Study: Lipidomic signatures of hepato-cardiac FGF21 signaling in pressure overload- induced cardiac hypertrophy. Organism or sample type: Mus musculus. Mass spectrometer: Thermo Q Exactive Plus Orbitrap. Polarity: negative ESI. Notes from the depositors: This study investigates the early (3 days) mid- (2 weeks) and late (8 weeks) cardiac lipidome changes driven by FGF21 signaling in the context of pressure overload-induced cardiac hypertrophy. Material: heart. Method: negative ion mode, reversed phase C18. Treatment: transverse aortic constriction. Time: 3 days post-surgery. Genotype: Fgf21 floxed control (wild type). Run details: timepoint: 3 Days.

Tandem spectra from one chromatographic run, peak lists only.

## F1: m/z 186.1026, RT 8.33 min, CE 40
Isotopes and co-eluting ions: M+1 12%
mass/charge   intensity
=======================
    92.9944           2
    99.9242           7
   115.9195          12
   116.9941           4
   127.8885           3
   145.0758           6
   158.8914           3
   166.9930           2
   170.0713          18
   186.1028         100

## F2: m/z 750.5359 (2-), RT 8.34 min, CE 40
mass/charge   intensity
=======================
   140.0104           6
   143.3283           3
   177.6311           2
   180.0622           2
   283.2440           5
   284.2460          11
   303.2302           3
   309.2808           3
   327.2324          19
   328.2372          25
   329.2393          19
   402.4680           3
   417.6797           3
   438.2969           9
   439.3030          10
   440.3040           6
   464.0665           3
   750.5366         100

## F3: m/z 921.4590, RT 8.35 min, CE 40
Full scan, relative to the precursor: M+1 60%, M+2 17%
mass/charge   intensity
=======================
    78.9575         100
    88.1147           5
   120.1325           5
   170.8897           7
   187.8921          11
   443.8275           5
   462.2982           9
   463.3035           8
   517.1957           6
   519.2181          12
   521.2347          11
   535.2106          16
   537.2257          23
   545.9437           6
   553.2187          10
   565.2232          68
   667.5977           6
   829.4537          31

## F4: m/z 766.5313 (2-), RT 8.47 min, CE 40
mass/charge   intensity
=======================
   140.0107           9
   196.0372           4
   255.2331          13
   256.2369          12
   257.2402           3
   279.2325          39
   283.2646           7
   284.2661           7
   301.2163           6
   302.2208           8
   303.2230           4
   307.2639          71
   329.2502          11
   330.2525          15
   331.2551          11
   766.5356         100

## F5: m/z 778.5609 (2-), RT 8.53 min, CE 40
mass/charge   intensity
=======================
   168.0419           5
   255.2329         100
   269.2484           4
   303.2322           5
   329.2483          29
   466.3333           4
   718.5398          73

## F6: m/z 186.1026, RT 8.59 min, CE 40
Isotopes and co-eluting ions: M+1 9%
mass/charge   intensity
=======================
    97.9298           3
    99.9246           3
   108.9899           3
   113.9241           2
   116.9943           6
   145.0761           5
   158.8928           4
   166.9918           4
   170.0715          21
   186.1028         100

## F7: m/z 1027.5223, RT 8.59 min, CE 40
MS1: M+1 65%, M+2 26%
mass/charge   intensity
=======================
    89.9244          11
    90.9222          55
    90.9319         100
    91.9299          84
    93.9455          18
   107.9250          31
   109.9406          21
   119.9504           6
   146.9215           9
   149.9357          86
   182.0568           5
   182.0733           7
   192.9281          15
   193.9257          55
   201.9820           6
   338.7360           6
   453.9926           6

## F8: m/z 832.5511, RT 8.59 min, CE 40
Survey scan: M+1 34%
mass/charge   intensity
=======================
    78.9576          31
    87.9823          15
   108.9238          14
   283.2421          44
   327.2329         100
   522.3180          18
   832.5588          80

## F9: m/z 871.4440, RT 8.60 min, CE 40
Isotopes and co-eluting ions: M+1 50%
mass/charge   intensity
=======================
    78.9575         100
    99.0235           5
   155.9021           8
   187.8920           9
   189.0263           6
   283.7763           5
   493.2054          10
   495.2172          17
   511.2121          24
   539.2058          59
   779.4438          26

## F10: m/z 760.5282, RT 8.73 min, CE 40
mass/charge   intensity
=======================
    78.9574          31
    92.8645           7
   140.0102           9
   196.0359          13
   244.2181           8
   283.2427          27
   327.2329         100
   382.9854           8
   450.2988          24
   618.0002           8
   747.3258           8
   760.5243          37

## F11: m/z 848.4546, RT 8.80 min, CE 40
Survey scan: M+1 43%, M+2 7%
mass/charge   intensity
=======================
    78.9574         100
    99.9244          34
   115.9193          15
   124.0826          15
   137.8530          16
   141.9602          18
   152.9686          15
   154.9952          13
   179.8913          29
   196.8942          66
   239.2399          20
   425.1943          15
   485.1733          16
   544.4289          16
   788.4149          26
   830.4525          22
   848.4441          71

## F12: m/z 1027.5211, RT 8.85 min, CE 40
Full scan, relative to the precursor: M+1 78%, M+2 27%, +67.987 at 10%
mass/charge   intensity
=======================
    89.9243          18
    90.9220          56
    90.9319          84
    91.9299          86
    93.9455          18
    96.0022           9
   107.9248          34
   108.9327          10
   109.9409          22
   146.9221          13
   149.9356         100
   192.9286          18
   193.9258          65
   348.1830           9
   408.0516           9
   576.3209          11
   629.9789          10
   736.1418          10

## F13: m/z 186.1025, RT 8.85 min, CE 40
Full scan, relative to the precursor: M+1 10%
mass/charge   intensity
=======================
    97.9297           4
    99.9241           3
   113.9253           2
   116.9940           5
   142.8968           4
   145.0765           3
   158.8923           5
   170.0709          17
   186.1028         100

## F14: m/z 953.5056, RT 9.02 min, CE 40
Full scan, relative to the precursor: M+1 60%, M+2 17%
mass/charge   intensity
=======================
    90.9221          37
    90.9318          68
    91.9299          78
    93.9458          18
   105.9190           7
   107.9248          32
   109.9406          15
   146.9224          10
   147.9200           8
   149.9356         100
   192.9281          18
   193.9257          49
   227.9627           6
   259.2993           7
   541.4889           9
   697.9525           9

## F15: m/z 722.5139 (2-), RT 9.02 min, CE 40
mass/charge   intensity
=======================
   123.0260           5
   173.9742           4
   174.8769           5
   196.0376           9
   206.5531           5
   303.2325         100
   378.9329           5
   436.2859          18
   486.5186           6
   532.3593           5
   575.7025           5
   588.6686           6
   722.5154          87
  1227.7036           6

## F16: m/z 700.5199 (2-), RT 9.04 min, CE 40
mass/charge   intensity
=======================
   106.5816           3
   255.2335           4
   256.2367           3
   279.2326          63
   280.2362          83
   281.2390          40
   437.2881           8
   438.2892           7
   443.0175           4
   700.5213         100
   973.6096           4
  1269.6732           4
  1358.3976           4

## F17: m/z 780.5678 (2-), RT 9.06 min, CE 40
mass/charge   intensity
=======================
   255.2331          74
   256.2365          66
   257.2399          23
   718.5449           4
   719.5421           9
   720.5475         100
   780.5639           5

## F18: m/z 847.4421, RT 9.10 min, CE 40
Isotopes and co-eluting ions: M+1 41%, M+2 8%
mass/charge   intensity
=======================
    78.9575         100
   139.9071          10
   143.9711           8
   234.1277           8
   412.0697           9
   495.2176          12
   511.2126          24
   520.4797          10
   539.2073          58
   578.4022          10
   649.8231           8
   677.2794           9
   755.4336          36

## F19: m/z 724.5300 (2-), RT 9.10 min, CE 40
mass/charge   intensity
=======================
   112.8550           5
   117.9787           5
   140.0109           6
   216.9957           6
   279.2321          26
   289.2956           5
   303.2327          85
   422.0772           6
   438.2975          18
   580.8045           6
   601.8995           5
   724.5260         100
  1056.1294           6
  1315.1473           8

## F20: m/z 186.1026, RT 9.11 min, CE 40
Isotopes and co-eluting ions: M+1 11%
mass/charge   intensity
=======================
    68.9592           3
    97.9299           4
    99.9241           4
   116.9941           4
   123.9646           2
   142.8968           6
   145.0761           8
   158.8919           4
   170.0711          18
   186.1029         100

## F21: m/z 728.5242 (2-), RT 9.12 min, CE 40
mass/charge   intensity
=======================
   269.2489          35
   279.2326         100
   728.5256          55

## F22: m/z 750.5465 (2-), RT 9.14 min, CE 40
mass/charge   intensity
=======================
   140.0103           5
   241.2170           8
   255.2343           4
   303.2312           3
   329.2487          73
   377.2474           4
   420.2855           5
   438.3004          14
   690.5442           8
   750.5449         100

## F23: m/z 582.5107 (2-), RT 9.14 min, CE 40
mass/charge   intensity
=======================
   122.1200          13
   140.3338          14
   178.5236          14
   185.7247          15
   191.6489          15
   203.0479          16
   237.2226          29
   280.2637          43
   308.9066          14
   377.9281          17
   484.0406          15
   536.5051         100
   734.7762          17

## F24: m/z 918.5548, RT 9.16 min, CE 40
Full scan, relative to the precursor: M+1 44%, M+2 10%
mass/charge   intensity
=======================
   115.9193         100
   158.9745          28

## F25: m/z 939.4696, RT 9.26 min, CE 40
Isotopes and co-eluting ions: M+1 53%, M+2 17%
mass/charge   intensity
=======================
    78.9575         100
   152.9944           5
   155.9018           6
   187.8917           5
   196.0374          18
   223.0206           5
   270.9659           6
   283.2644          19
   288.9758           9
   443.5370           4
   480.3112           6
   537.2277           5
   539.2424          19
   555.2368           9
   583.2355          54
   627.1998           8
   719.5927           6
   847.4580          19

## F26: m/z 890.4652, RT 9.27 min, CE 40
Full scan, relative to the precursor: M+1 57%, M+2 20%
mass/charge   intensity
=======================
    75.0383           9
    78.9575         100
    99.9242          32
   115.9191          18
   141.9595          12
   152.9948          16
   179.8913          29
   180.8986          17
   196.8947          39
   283.2650          41
   546.2319          22
   798.7282          11
   830.4188          20
   872.4558          19
   890.4663          56

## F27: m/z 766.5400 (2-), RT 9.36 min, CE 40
mass/charge   intensity
=======================
   126.6110           5
   175.1003           8
   210.2694           6
   214.7635           6
   224.1968           6
   255.2328          69
   276.8444           6
   291.0027           6
   331.2648          98
   452.2815           8
   766.5407         100
  1162.4163           7
  1359.8671           8

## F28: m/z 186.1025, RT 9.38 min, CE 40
mass/charge   intensity
=======================
    70.0569           4
    99.9247           6
   116.9942           8
   125.0963           4
   142.8977           5
   145.0763           6
   158.8929           5
   170.0712          20
   186.1027         100

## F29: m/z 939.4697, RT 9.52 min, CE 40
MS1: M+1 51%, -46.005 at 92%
mass/charge   intensity
=======================
    78.9574         100
   122.0008           5
   138.9429           5
   195.0320           6
   196.0373          16
   270.9648          14
   283.2630          19
   284.2687          12
   462.4241           6
   481.3151          10
   537.2302           7
   539.2472          18
   583.2350          45
   627.2088           8
   708.6144           6
   847.4577          16

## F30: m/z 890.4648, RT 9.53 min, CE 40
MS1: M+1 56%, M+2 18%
mass/charge   intensity
=======================
    78.9574         100
    98.9479           8
    99.9243          33
   114.9479           8
   115.9193          17
   116.9274           6
   141.9590           8
   152.9948          13
   179.8913          30
   180.8991           9
   196.0370           8
   196.8942          47
   283.2644          33
   419.2572           6
   463.1544           4
   546.2285          22
   564.2355           6
   830.4224          16
   872.4534          17
   890.4645          46
